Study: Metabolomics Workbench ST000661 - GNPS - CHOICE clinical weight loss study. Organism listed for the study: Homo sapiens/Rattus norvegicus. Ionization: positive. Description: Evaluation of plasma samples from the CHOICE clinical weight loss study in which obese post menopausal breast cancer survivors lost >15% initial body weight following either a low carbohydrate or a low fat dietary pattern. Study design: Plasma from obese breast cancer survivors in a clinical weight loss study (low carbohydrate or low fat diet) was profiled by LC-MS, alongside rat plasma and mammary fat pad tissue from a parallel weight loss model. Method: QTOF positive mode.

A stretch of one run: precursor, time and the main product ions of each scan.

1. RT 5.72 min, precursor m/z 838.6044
# Minor, ≤ 10 %
124.9982, 266.0620, 502.3306, 577.5182, 719.4730, 752.5370, 755.4576, 756.5464, 778.0876, 778.5193, 778.5519
# Moderate, 10–30 %
184.0732, 578.5224
# Major, > 30 %
780.5513

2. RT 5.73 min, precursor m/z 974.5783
# Minor, ≤ 10 %
794.5060
# Moderate, 10–30 %
184.0726, 974.5848
# Major, > 30 %
780.5522

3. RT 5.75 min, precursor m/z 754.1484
# Minor, ≤ 10 %
704.5860
# Moderate, 10–30 %
726.5390, 726.5705
# Major, > 30 %
184.0728

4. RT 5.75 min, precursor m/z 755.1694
# Minor, ≤ 10 %
725.5356
# Major, > 30 %
184.0742

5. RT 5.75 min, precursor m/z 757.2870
# Minor, ≤ 10 %
86.1010, 125.0008, 184.8761, 185.0771, 502.3285, 754.1418, 754.1749, 755.1560, 755.1857, 755.5158, 755.5546, 755.6709
# Major, > 30 %
184.0736

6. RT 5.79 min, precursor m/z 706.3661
# Minor, ≤ 10 %
86.0988, 124.9991, 127.0034, 187.0815, 687.5706, 688.5794, 703.3365, 704.3566
# Moderate, 10–30 %
186.0770
# Major, > 30 %
184.0732, 185.0759

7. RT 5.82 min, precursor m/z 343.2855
# Minor, ≤ 10 %
56.0545, 82.0677, 83.0848, 86.0997, 96.0803, 97.1173, 166.0609, 256.2608
# Moderate, 10–30 %
125.0027, 236.2361
# Major, > 30 %
184.0731, 264.2682, 343.2848

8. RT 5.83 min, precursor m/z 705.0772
# Minor, ≤ 10 %
86.0985, 125.0002, 686.5650, 702.3393
# Moderate, 10–30 %
185.0766
# Major, > 30 %
184.0736

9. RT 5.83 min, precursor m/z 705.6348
# Minor, ≤ 10 %
86.0983, 125.0004, 687.5713, 703.3483
# Moderate, 10–30 %
186.0778
# Major, > 30 %
184.0738, 185.0765

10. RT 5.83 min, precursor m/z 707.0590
# Minor, ≤ 10 %
125.0002, 126.0016, 127.0041, 187.0799, 688.5565, 688.5822, 704.3349
# Major, > 30 %
184.0731, 185.0766, 186.0772

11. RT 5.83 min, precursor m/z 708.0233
# Minor, ≤ 10 %
125.0005, 188.0825
# Moderate, 10–30 %
187.0807
# Major, > 30 %
184.0735, 185.0763, 186.0765

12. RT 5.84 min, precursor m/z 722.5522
# Minor, ≤ 10 %
184.0825, 264.2644, 280.2600, 308.2928, 462.7934, 540.4437, 682.4327, 682.4579, 682.4836, 693.0093, 693.0490
# Moderate, 10–30 %
502.4961, 520.5076
# Major, > 30 %
722.5496

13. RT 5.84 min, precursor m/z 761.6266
# Minor, ≤ 10 %
124.9998, 185.0786, 463.2990, 502.4928, 620.4778, 756.5497, 761.6370
# Major, > 30 %
184.0736, 703.5734

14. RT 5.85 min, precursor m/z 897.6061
# Minor, ≤ 10 %
685.5605
# Moderate, 10–30 %
184.0734, 897.5963
# Major, > 30 %
703.5734

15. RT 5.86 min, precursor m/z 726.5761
# Minor, ≤ 10 %
666.4855, 724.2337, 724.2837
# Moderate, 10–30 %
542.4893
# Major, > 30 %
543.4916, 667.4854

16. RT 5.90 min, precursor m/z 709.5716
# Minor, ≤ 10 %
125.0002, 187.0807, 526.5146
# Moderate, 10–30 %
650.5086
# Major, > 30 %
184.0736, 185.0755, 186.0769

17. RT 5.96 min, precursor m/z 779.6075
# Minor, ≤ 10 %
146.9820, 185.0762, 186.0797, 719.4576, 733.4088, 752.5804, 777.0604
# Moderate, 10–30 %
574.4926, 595.4741
# Major, > 30 %
184.0733, 596.4736, 720.4655

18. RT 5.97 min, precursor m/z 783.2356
# Minor, ≤ 10 %
86.0986, 125.0003, 185.0757, 502.3285, 503.3308, 528.3527, 780.1116, 781.0806
# Major, > 30 %
184.0736

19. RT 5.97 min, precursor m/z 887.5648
# Minor, ≤ 10 %
283.0208, 284.0221, 395.3340, 583.3187, 605.5441
# Moderate, 10–30 %
341.3063
# Major, > 30 %
627.5345, 887.5550

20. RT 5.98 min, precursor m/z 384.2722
# Minor, ≤ 10 %
67.0559, 91.0541, 93.0689, 118.9208, 136.9303, 222.0197, 264.2693, 266.1630, 354.7382, 374.0938
# Moderate, 10–30 %
262.2540
# Major, > 30 %
162.9453, 375.2682, 384.2739

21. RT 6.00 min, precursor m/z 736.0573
# Minor, ≤ 10 %
166.0626, 520.5094, 529.5190, 546.5186, 706.0248
# Moderate, 10–30 %
124.9995, 185.0761, 186.0782, 552.5348, 676.5202, 706.5196, 732.5468
# Major, > 30 %
184.0728, 736.0616

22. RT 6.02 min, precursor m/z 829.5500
# Minor, ≤ 10 %
146.9793, 184.0732, 622.4827, 624.5021, 645.4853, 746.4793, 769.4794, 771.5764, 805.5775, 826.9632
# Moderate, 10–30 %
646.4907, 770.4823
# Major, > 30 %
829.5547

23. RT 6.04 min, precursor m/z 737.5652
# Minor, ≤ 10 %
185.0806, 186.0748, 186.0870
# Moderate, 10–30 %
184.0744, 184.0962, 185.0742
# Major, > 30 %
737.5693

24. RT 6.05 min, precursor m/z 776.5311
# Minor, ≤ 10 %
635.5284
# Moderate, 10–30 %
478.3274
# Major, > 30 %
184.0735, 635.5008, 776.5248

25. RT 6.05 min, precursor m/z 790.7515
# Minor, ≤ 10 %
369.3516, 404.3896, 649.5222
# Moderate, 10–30 %
184.0729
# Major, > 30 %
732.5526

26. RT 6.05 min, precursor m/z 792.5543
# Minor, ≤ 10 %
146.9853, 651.5434
# Moderate, 10–30 %
184.0718, 609.4821, 733.4811, 733.5547, 774.5191
# Major, > 30 %
734.5636, 792.5621

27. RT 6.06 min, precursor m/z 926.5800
# Minor, ≤ 10 %
833.6163
# Moderate, 10–30 %
184.0738, 926.5792
# Major, > 30 %
732.5552

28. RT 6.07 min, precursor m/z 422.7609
# Minor, ≤ 10 %
86.0962, 98.9837, 125.0064, 163.0172, 181.0274, 295.1960, 367.2305, 419.2581
# Major, > 30 %
367.1953

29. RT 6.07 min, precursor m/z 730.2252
# Minor, ≤ 10 %
86.0994, 124.9994, 185.0762, 711.6016, 712.5972
# Major, > 30 %
184.0729

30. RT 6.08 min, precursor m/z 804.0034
# Minor, ≤ 10 %
86.0962, 166.0632, 185.0766, 782.5518, 782.5800
# Moderate, 10–30 %
125.0011, 784.5754
# Major, > 30 %
184.0728

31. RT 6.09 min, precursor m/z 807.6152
# Minor, ≤ 10 %
86.0985, 125.0003, 166.0623, 184.8550, 184.9692, 496.3391, 497.3428, 551.3306, 624.5056
# Moderate, 10–30 %
805.0123
# Major, > 30 %
184.0735, 185.0755

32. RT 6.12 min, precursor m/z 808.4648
# Minor, ≤ 10 %
125.0011, 186.0779, 806.0159
# Moderate, 10–30 %
185.0770
# Major, > 30 %
184.0742

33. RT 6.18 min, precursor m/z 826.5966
# Minor, ≤ 10 %
125.0035
# Moderate, 10–30 %
184.0757
# Major, > 30 %
826.5881

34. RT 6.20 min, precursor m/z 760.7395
# Minor, ≤ 10 %
86.0986, 125.0005, 166.0625, 497.3423, 498.3458, 577.5095
# Moderate, 10–30 %
186.0779, 758.1648
# Major, > 30 %
184.0737, 185.0762

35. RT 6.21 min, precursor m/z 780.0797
# Minor, ≤ 10 %
184.8603, 503.3320, 597.5060, 721.4548
# Moderate, 10–30 %
185.0764, 478.3326
# Major, > 30 %
184.0719, 758.5713, 759.5731, 760.5755

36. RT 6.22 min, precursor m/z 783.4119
# Minor, ≤ 10 %
86.0984, 125.0003, 781.0888
# Moderate, 10–30 %
185.0763
# Major, > 30 %
184.0737

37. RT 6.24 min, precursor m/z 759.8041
# Minor, ≤ 10 %
86.0989, 166.0632, 184.8560, 184.9661, 185.8227, 479.3321, 496.3398, 497.3428, 503.3321, 576.5056
# Moderate, 10–30 %
125.0007, 757.1652
# Major, > 30 %
184.0736, 185.0753

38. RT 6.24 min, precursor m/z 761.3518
# Minor, ≤ 10 %
86.0991, 125.0006, 166.0631, 497.3418, 758.1617
# Moderate, 10–30 %
186.0783, 759.5743
# Major, > 30 %
184.0737, 185.0764

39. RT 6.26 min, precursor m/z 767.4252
# Minor, ≤ 10 %
623.5100, 624.5062, 625.5048, 759.5726
# Moderate, 10–30 %
184.0733, 626.5137
# Major, > 30 %
758.5695

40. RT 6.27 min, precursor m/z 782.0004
# Minor, ≤ 10 %
86.0970, 125.0018, 146.9823, 576.5024, 597.4729, 598.4869, 763.6102
# Moderate, 10–30 %
722.4849
# Major, > 30 %
184.0733

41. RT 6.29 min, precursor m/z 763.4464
# Minor, ≤ 10 %
124.9967
# Moderate, 10–30 %
184.0932, 185.0741, 186.0764, 186.0914, 188.0840
# Major, > 30 %
184.0752, 623.5076

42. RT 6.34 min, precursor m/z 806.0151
# Minor, ≤ 10 %
125.0016, 504.3236, 622.4824, 747.4920, 747.6387, 784.6445
# Moderate, 10–30 %
502.3330, 623.4955, 747.5764, 747.6097, 784.5801, 784.5992
# Major, > 30 %
184.0752, 785.5870

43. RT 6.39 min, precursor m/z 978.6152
# Moderate, 10–30 %
184.0734, 978.6149
# Major, > 30 %
784.5853

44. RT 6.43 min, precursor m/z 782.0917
# Minor, ≤ 10 %
124.9974, 772.6075
# Major, > 30 %
184.0741

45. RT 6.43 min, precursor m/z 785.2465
# Minor, ≤ 10 %
86.0988, 125.0008, 185.0759, 496.3402, 782.0985
# Major, > 30 %
184.0742

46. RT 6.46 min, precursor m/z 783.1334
# Minor, ≤ 10 %
125.0010, 166.0596, 265.2521, 339.2957, 496.3432, 625.5181, 780.0561, 780.1248, 781.5579
# Major, > 30 %
184.0737

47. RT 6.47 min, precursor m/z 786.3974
# Minor, ≤ 10 %
86.0986, 125.0014, 186.0787, 496.3379, 783.0886, 784.0864, 784.1358
# Moderate, 10–30 %
185.0771, 784.5836
# Major, > 30 %
184.0741

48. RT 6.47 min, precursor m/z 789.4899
# Minor, ≤ 10 %
86.0985, 187.0822, 606.5128
# Moderate, 10–30 %
146.9814, 186.0825, 548.5711
# Major, > 30 %
184.0744, 185.0746, 604.5420, 606.4977, 729.4733, 730.4943, 730.5159, 731.6031

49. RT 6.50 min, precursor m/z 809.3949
# Minor, ≤ 10 %
124.9991, 806.0295, 807.0151, 807.0609
# Moderate, 10–30 %
185.0752
# Major, > 30 %
184.0723

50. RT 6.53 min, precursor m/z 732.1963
# Minor, ≤ 10 %
86.0989, 124.9995, 166.0643, 185.0755, 713.5972, 714.6282, 729.2750
# Major, > 30 %
184.0733

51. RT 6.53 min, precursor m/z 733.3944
# Minor, ≤ 10 %
125.0014, 184.9747, 186.0777, 714.5811, 714.6049, 731.3032
# Moderate, 10–30 %
185.0754
# Major, > 30 %
184.0737

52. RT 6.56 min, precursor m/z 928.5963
# Moderate, 10–30 %
184.0736, 928.5968
# Major, > 30 %
734.5678

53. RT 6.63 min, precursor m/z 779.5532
# Minor, ≤ 10 %
185.0782, 478.3301, 510.3112, 577.5136, 596.5282, 607.1965, 638.5181, 651.4373, 666.2895, 720.5212, 769.5710
# Moderate, 10–30 %
184.0740, 504.3401
# Major, > 30 %
779.5601

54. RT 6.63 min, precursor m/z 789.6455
# Minor, ≤ 10 %
124.9999, 185.0749, 186.0802, 437.3136, 465.3430, 478.3323, 505.3465, 603.5263, 604.5369, 648.4903, 787.1862
# Moderate, 10–30 %
771.6259
# Major, > 30 %
184.0739, 789.6416

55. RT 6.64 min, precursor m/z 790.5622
# Minor, ≤ 10 %
371.0976, 429.0757, 445.1140, 605.5431, 607.4920, 649.5576, 731.5209
# Moderate, 10–30 %
184.0752, 649.5239, 731.4967
# Major, > 30 %
790.5684

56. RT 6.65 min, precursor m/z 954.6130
# Moderate, 10–30 %
184.0739, 954.6174
# Major, > 30 %
760.5848

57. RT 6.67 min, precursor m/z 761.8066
# Minor, ≤ 10 %
86.0993, 166.0633, 184.8566, 184.9664, 185.8243, 479.3326, 496.3394, 497.3430, 505.3474, 578.5227
# Moderate, 10–30 %
125.0009, 759.1747
# Major, > 30 %
184.0739, 185.0757

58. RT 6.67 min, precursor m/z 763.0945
# Minor, ≤ 10 %
86.0987, 125.0010, 760.1753, 761.5859
# Moderate, 10–30 %
186.0785
# Major, > 30 %
184.0744, 185.0773

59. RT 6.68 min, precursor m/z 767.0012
# Minor, ≤ 10 %
149.0967, 185.0767, 186.0792, 341.3102, 526.3268, 577.5258, 579.5497, 580.5740, 583.5212, 623.5379, 626.5169
# Moderate, 10–30 %
581.5433
# Major, > 30 %
184.0728, 625.5197

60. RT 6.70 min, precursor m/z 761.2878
# Minor, ≤ 10 %
86.0984, 125.0007, 166.0634, 185.0767, 496.3401, 758.1902, 759.1818
# Major, > 30 %
184.0738
